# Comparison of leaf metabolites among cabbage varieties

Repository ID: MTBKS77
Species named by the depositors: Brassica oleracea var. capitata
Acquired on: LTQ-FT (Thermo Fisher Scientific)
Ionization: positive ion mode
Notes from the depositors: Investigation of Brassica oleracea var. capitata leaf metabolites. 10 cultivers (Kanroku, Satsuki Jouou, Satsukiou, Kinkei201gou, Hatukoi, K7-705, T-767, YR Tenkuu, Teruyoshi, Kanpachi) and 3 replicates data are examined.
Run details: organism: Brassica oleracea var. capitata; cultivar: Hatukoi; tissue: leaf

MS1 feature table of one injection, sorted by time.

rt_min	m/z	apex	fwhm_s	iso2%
0.16	311.001	4.2e4	12	-
0.16	1126.047	7.7e3	9	-
0.40	267.952	3.1e4	10	-
0.40	235.183	3.1e4	12	-
0.43	235.176	5.1e4	27	-
0.43	818.899	4.3e4	7	-
0.43	311.999	3.6e4	10	-
0.43	570.326	3.5e4	17	-
0.43	267.949	3.3e4	12	-
0.43	1495.762	3.2e4	12	-
0.43	1102.619	2.5e4	17	-
0.43	608.275	2.4e4	7	-
0.43	818.374	2.4e4	7	-
0.43	376.029	2.3e4	7	-
0.43	829.893	2.0e4	7	-
0.43	311.004	1.9e4	5	-
0.43	640.287	1.9e4	7	-
0.43	818.396	1.8e4	9	-
0.43	1118.653	1.5e4	9	-
0.43	265.952	1.4e4	12	-
0.43	1102.776	1.1e4	12	-
0.45	1360.764	5.5e4	9	-
0.45	1362.267	5.0e4	9	-
0.45	810.841	4.9e4	7	-
0.45	641.271	4.3e4	9	-
0.45	1115.558	3.5e4	7	-
0.45	834.911	3.3e4	9	-
0.45	269.948	3.0e4	7	-
0.45	377.042	2.5e4	9	-
0.45	1104.710	2.5e4	9	-
0.45	811.339	2.3e4	7	-
0.45	309.986	1.9e4	7	-
0.45	1080.891	1.7e4	9	-
0.45	626.345	1.5e4	21	-
0.45	1081.226	1.4e4	7	-
0.45	1369.258	1.1e4	20	-
0.45	610.321	8.0e3	17	-
0.60	1114.556	6.2e4	8	-
0.60	641.272	6.2e4	8	-
0.60	1362.269	5.7e4	10	-
0.60	1101.632	5.4e4	17	-
0.60	819.418	5.3e4	10	-
0.60	609.230	5.0e4	6	-
0.60	307.989	4.1e4	5	-
0.60	1219.565	4.0e4	8	-
0.60	579.271	3.6e4	6	-
0.60	269.948	3.5e4	8	-
0.60	1080.555	3.5e4	12	-
0.60	811.877	3.4e4	11	-
0.60	1362.769	3.3e4	8	-
0.60	811.900	2.9e4	6	-
0.60	1104.709	2.9e4	17	-
0.60	309.986	2.8e4	6	-
0.60	657.266	2.6e4	14	-
0.60	1116.059	2.2e4	24	-
0.60	1101.556	2.0e4	8	-
0.60	308.977	1.8e4	8	-
0.60	818.437	1.7e4	19	-
0.60	308.997	1.6e4	6	-
0.60	810.978	1.6e4	17	-
0.60	809.410	1.5e4	14	-
0.60	223.518	1.5e4	14	-
0.60	235.174	1.4e4	14	-
0.60	1361.215	1.3e4	27	-
0.60	1361.158	1.2e4	21	-
0.60	378.028	1.1e4	22	-
0.60	834.892	1.0e4	9	-
0.60	1361.711	9.1e3	10	-
0.60	382.030	7.6e3	21	-
0.65	307.989	2.1e4	22	-
0.65	613.276	9.6e3	9	-
0.65	641.290	9.5e3	17	-
0.74	609.325	8.5e3	13	-
0.74	829.391	7.7e3	16	-
0.87	312.998	4.1e4	19	-
0.87	545.944	1.9e4	15	-
0.87	645.266	8.3e3	18	-
0.87	1124.533	7.7e3	17	-
0.94	818.376	9.2e3	15	-
0.97	641.272	5.9e4	7	-
0.97	308.006	5.0e4	7	-
0.97	1114.556	4.9e4	7	-
0.97	570.326	4.1e4	7	-
0.97	834.410	4.1e4	7	-
0.97	269.948	3.5e4	6	-
0.97	534.937	3.5e4	14	-
0.97	1124.653	2.8e4	20	-
0.97	612.290	2.7e4	12	-
0.97	608.275	2.6e4	12	-
0.97	657.266	2.5e4	10	-
0.97	818.398	2.5e4	10	-
0.97	313.992	2.5e4	10	-
0.97	311.988	2.5e4	7	-
0.97	579.271	2.4e4	7	-
0.97	826.411	2.1e4	14	-
0.97	1080.221	2.1e4	12	-
0.97	608.267	2.0e4	9	-
0.97	1081.223	1.8e4	12	-
0.97	1495.769	1.6e4	10	-
0.97	1123.053	1.6e4	12	-
0.97	311.005	1.6e4	12	-
0.97	810.979	1.6e4	9	-
0.97	1233.552	1.6e4	12	-
0.97	625.289	1.5e4	17	-
0.97	223.518	1.5e4	10	-
0.97	1218.522	1.5e4	12	-
0.97	1118.692	1.2e4	14	-
0.97	1118.652	1.1e4	10	-
0.97	310.994	1.0e4	12	-
0.97	1217.472	9.9e3	12	-
0.97	378.025	9.2e3	10	-
0.97	1123.797	8.7e3	14	-
0.99	1102.619	1.2e4	14	-
0.99	236.179	8.6e3	9	-
1.05	309.006	3.8e4	14	-
1.08	267.952	3.9e4	12	-
1.25	311.992	3.9e4	13	-
1.25	377.041	2.0e4	6	-
1.25	821.910	1.8e4	10	-
1.25	310.994	1.4e4	6	-
1.28	834.410	5.1e4	7	-
1.28	380.032	5.0e4	7	-
1.28	534.937	4.1e4	13	-
1.28	269.948	3.7e4	13	-
1.28	818.399	3.2e4	14	-
1.28	545.945	3.2e4	10	-
1.28	640.288	2.8e4	9	-
1.28	309.986	2.7e4	7	-
1.28	626.345	2.6e4	11	-
1.28	657.266	2.4e4	14	-
1.28	1080.557	2.3e4	14	-
1.28	1102.560	1.7e4	16	-
1.28	306.980	1.5e4	4	-
1.28	613.276	1.4e4	9	-
1.28	540.931	1.4e4	11	-
1.28	1115.024	1.2e4	11	-
1.28	1125.547	9.9e3	16	-
1.28	235.174	9.7e3	11	-
1.28	1124.538	8.1e3	16	-
1.30	641.272	5.9e4	10	-
1.30	1360.765	5.7e4	14	-
1.30	235.183	5.2e4	6	-
1.30	1114.557	3.9e4	13	-
1.30	570.326	3.6e4	11	-
1.30	1123.650	3.5e4	28	-
1.30	608.275	2.3e4	14	-
1.30	1361.214	1.2e4	14	-
1.30	235.185	1.2e4	11	-
1.30	829.892	1.1e4	10	-
1.32	235.176	5.0e4	13	-
1.32	379.039	2.7e4	13	-
1.32	1218.525	2.7e4	11	-
1.32	497.747	2.4e4	18	-
1.32	1495.775	2.3e4	13	-
1.32	818.368	2.2e4	13	-
1.32	579.271	2.2e4	13	-
1.32	236.180	1.7e4	10	-
1.32	265.949	1.5e4	11	-
1.32	818.435	1.5e4	5	-
1.32	265.952	1.4e4	11	-
1.32	1123.055	1.4e4	13	-
1.32	267.945	1.2e4	18	-
1.39	308.977	1.9e4	13	-
1.39	829.391	1.6e4	13	-
1.39	834.393	1.1e4	13	-
1.41	1118.691	1.1e4	18	-
1.47	236.184	2.7e4	7	-
1.50	1124.723	1.1e4	15	-
1.60	236.184	2.2e4	6	-
1.75	1115.055	5.9e4	6	-
1.75	1360.763	5.6e4	6	-
1.75	641.271	5.4e4	6	-
1.75	235.177	4.3e4	6	-
1.75	810.956	3.9e4	6	-
1.75	1101.628	3.8e4	6	-
1.75	1115.558	3.8e4	6	-
1.75	610.306	3.7e4	6	-
1.75	570.325	3.5e4	19	-
1.75	818.398	3.5e4	11	-
1.75	612.289	3.4e4	6	-
1.75	269.948	3.4e4	6	-
1.75	1495.766	2.9e4	9	-
1.75	535.272	2.7e4	6	-
1.75	608.274	2.6e4	6	-
1.75	379.039	2.4e4	6	-
1.75	1080.557	2.4e4	6	-
1.75	579.271	2.3e4	6	-
1.75	818.370	2.1e4	6	-
1.75	626.344	2.0e4	19	-
1.75	1101.772	1.9e4	6	-
1.75	1120.730	1.9e4	6	-
1.75	1114.526	1.7e4	6	-
1.75	1081.224	1.7e4	6	-
1.75	309.986	1.5e4	20	-
1.75	378.026	1.1e4	22	-
1.75	1218.479	9.7e3	8	-
1.75	265.949	9.4e3	6	-
1.75	1233.549	8.8e3	5	-
1.80	235.183	2.8e4	19	-
1.87	1362.266	4.7e4	12	-
1.87	1114.553	4.7e4	12	-
1.87	311.992	4.5e4	6	-
1.87	641.271	4.4e4	10	-
1.87	1119.727	4.4e4	12	-
1.87	834.409	4.3e4	12	-
1.87	313.992	2.8e4	12	-
1.87	1080.889	2.7e4	17	-
1.87	267.949	2.5e4	15	-
1.87	657.266	2.3e4	19	-
1.87	376.034	2.1e4	10	-
1.87	818.898	2.1e4	9	-
1.87	811.343	2.0e4	17	-
1.87	812.917	1.8e4	9	-
1.87	267.945	1.8e4	10	-
1.87	376.028	1.6e4	12	-
1.87	1123.054	1.5e4	12	-
1.87	378.024	1.4e4	9	-
1.87	378.041	1.3e4	19	-
1.87	236.180	1.1e4	9	-
1.87	1220.566	9.8e3	14	-
1.87	1118.692	9.8e3	14	-
1.87	223.513	9.6e3	14	-
1.87	819.917	9.5e3	18	-
1.87	1123.532	8.7e3	17	-
1.90	810.939	5.1e4	12	-
1.90	1104.708	1.6e4	10	-
1.90	1081.221	1.4e4	11	-
1.90	1141.663	1.0e4	15	-
1.90	829.390	9.7e3	14	-
1.90	1126.043	7.8e3	19	-
1.92	1102.772	1.1e4	11	-
1.95	1361.765	4.5e4	9	-
1.95	810.341	3.4e4	9	-
1.95	811.440	2.2e4	20	-
1.95	609.229	1.4e4	9	-
1.95	811.458	1.1e4	19	-
1.95	376.043	9.9e3	6	-
1.95	818.434	8.1e3	9	-
1.95	1280.557	7.9e3	11	-
2.24	376.032	8.5e3	16	-
2.37	235.183	3.3e4	10	-
2.37	1217.519	7.8e3	27	-
2.40	834.410	2.6e4	14	-
2.40	307.989	1.6e4	16	-
2.42	236.184	5.5e4	5	-
2.42	540.947	5.5e4	12	-
2.42	311.992	4.5e4	6	-
2.42	311.988	2.9e4	6	-
2.42	818.395	2.2e4	12	-
2.42	626.280	2.2e4	12	-
2.42	612.289	2.1e4	14	-
2.42	269.948	2.1e4	12	-
2.42	1124.723	2.0e4	46	-
2.42	534.937	1.7e4	14	-
2.42	570.827	1.6e4	11	-
2.42	818.368	1.6e4	11	-
2.42	657.266	1.5e4	14	-
2.42	376.029	1.5e4	12	-
2.42	541.279	1.5e4	14	-
2.42	1102.618	1.4e4	20	-
2.42	843.456	1.4e4	21	-
2.42	267.945	1.3e4	6	-
2.42	1081.224	1.2e4	12	-
2.42	1080.222	8.0e3	10	-
2.47	609.238	5.8e4	18	-
2.47	1360.765	5.1e4	12	-
2.47	810.340	4.5e4	7	-
2.47	810.455	3.3e4	12	-
2.47	377.042	2.5e4	12	-
2.47	834.912	2.5e4	16	-
2.47	609.230	2.1e4	9	-
2.47	309.986	1.7e4	12	-
2.47	810.476	1.2e4	7	-
2.47	609.220	1.2e4	16	-
2.47	829.390	9.3e3	14	-
2.47	1101.557	8.2e3	16	-
2.58	265.955	1.7e4	9	-
2.63	312.998	9.6e3	10	-
2.78	1360.768	5.1e4	8	-
2.78	657.267	1.7e4	8	-
2.78	608.267	1.2e4	31	-
2.78	1126.046	9.8e3	8	-
2.78	613.276	9.5e3	14	-
2.81	380.033	5.4e4	6	-
2.81	641.272	3.7e4	8	-
2.81	1114.556	3.7e4	8	-
2.81	1123.650	3.3e4	17	-
2.81	311.999	3.2e4	14	-
2.81	834.411	3.2e4	6	-
2.81	534.937	2.7e4	8	-
2.81	269.948	2.5e4	12	-
2.81	309.986	2.5e4	5	-
2.81	570.326	2.3e4	15	-
2.81	1217.521	1.8e4	11	-
2.81	1080.557	1.7e4	8	-
2.81	497.747	1.5e4	8	-
2.81	265.956	1.5e4	6	-
2.81	608.275	1.4e4	9	-
2.81	1361.215	1.3e4	9	-
2.81	829.392	1.0e4	14	-
2.81	378.028	1.0e4	11	-
2.81	1125.656	9.5e3	8	-
2.81	1114.525	7.7e3	17	-
2.89	236.184	4.2e4	8	-
3.01	810.340	5.5e4	6	-
3.01	235.183	4.4e4	6	-
3.01	834.411	3.4e4	11	-
3.01	810.957	2.8e4	13	-
3.01	307.989	2.4e4	13	-
3.01	269.948	2.1e4	13	-
3.01	309.986	1.8e4	13	-
3.01	810.479	1.4e4	14	-
3.04	818.398	1.4e4	11	-
3.06	811.377	6.3e4	8	-
3.06	235.176	4.5e4	8	-
3.06	612.290	3.1e4	9	-
3.06	818.897	2.4e4	8	-
3.06	570.326	2.4e4	9	-
3.06	378.031	2.3e4	8	-
3.06	265.952	2.0e4	8	-
3.06	313.992	2.0e4	9	-
3.06	1495.776	1.6e4	12	-
3.06	1102.620	1.6e4	24	-
3.06	223.519	1.5e4	13	-
3.06	811.876	1.4e4	8	-
3.06	818.369	1.4e4	12	-
3.06	376.028	1.3e4	8	-
3.06	812.404	1.2e4	10	-
3.06	497.747	1.2e4	9	-
3.06	818.937	1.0e4	8	-
3.06	812.920	9.8e3	8	-
3.06	1125.729	9.2e3	12	-
3.06	265.949	8.8e3	9	-
3.12	610.274	4.9e4	23	-
3.12	380.033	3.7e4	10	-
3.21	235.179	4.7e4	10	-
3.29	1119.731	4.4e4	6	-
3.29	811.401	4.4e4	9	-
3.29	1114.559	4.4e4	6	-
3.29	834.412	4.0e4	5	-
3.29	657.267	2.0e4	8	-
3.29	1116.063	1.9e4	9	-
3.29	811.901	1.4e4	20	-
3.29	1080.559	1.2e4	14	-
3.29	611.267	1.0e4	6	-
3.29	829.393	9.8e3	12	-
3.29	613.277	9.4e3	9	-
3.29	810.803	8.5e3	12	-
3.29	1217.468	8.0e3	9	-
3.29	306.980	7.9e3	37	-
3.31	1360.771	5.9e4	5	-
3.31	641.273	4.2e4	5	-
3.31	1123.650	3.2e4	14	-
3.31	313.992	3.1e4	6	-
3.31	311.999	2.9e4	8	-
3.31	269.948	2.6e4	5	-
3.31	1361.218	2.2e4	3	-
3.31	608.276	2.1e4	6	-
3.31	579.272	2.0e4	11	-
3.31	1124.723	1.4e4	69	-
3.31	1336.882	1.3e4	8	-
3.31	381.036	9.9e3	14	-
3.31	1220.571	8.1e3	27	-
3.47	810.840	2.9e4	10	-
3.47	812.424	2.0e4	11	-
3.47	269.948	1.3e4	14	-
3.47	811.341	1.2e4	10	-
3.53	540.614	6.2e4	8	-
3.53	235.179	4.9e4	19	-
3.53	235.183	3.5e4	6	-
3.53	834.412	2.4e4	8	-
3.53	378.031	1.9e4	11	-
3.53	570.328	1.8e4	10	-
3.53	829.394	1.3e4	10	-
3.53	610.240	9.3e3	10	-
3.53	308.978	7.7e3	17	-
3.55	265.954	5.7e4	11	-
3.55	267.951	5.6e4	8	-
3.55	625.277	4.9e4	14	-
3.55	610.262	4.4e4	10	-
3.55	235.176	3.1e4	20	-
3.55	810.456	2.3e4	11	-
3.55	1101.618	2.1e4	17	-
3.55	610.307	1.4e4	10	-
3.55	265.952	1.2e4	11	-
3.55	818.898	9.7e3	6	-
3.55	818.368	9.4e3	10	-
3.55	1495.767	9.2e3	9	-
3.55	1118.652	9.1e3	10	-
3.55	1125.543	7.7e3	11	-
3.73	236.184	2.7e4	10	-
3.76	811.401	5.1e4	7	-
3.76	380.032	3.2e4	16	-
3.76	1360.765	3.2e4	11	-
3.76	312.998	3.2e4	12	-
3.76	1362.269	2.7e4	11	-
3.76	307.989	1.7e4	5	-
3.76	1102.637	1.6e4	14	-
3.76	818.398	1.6e4	7	-
3.76	1124.610	1.4e4	77	-
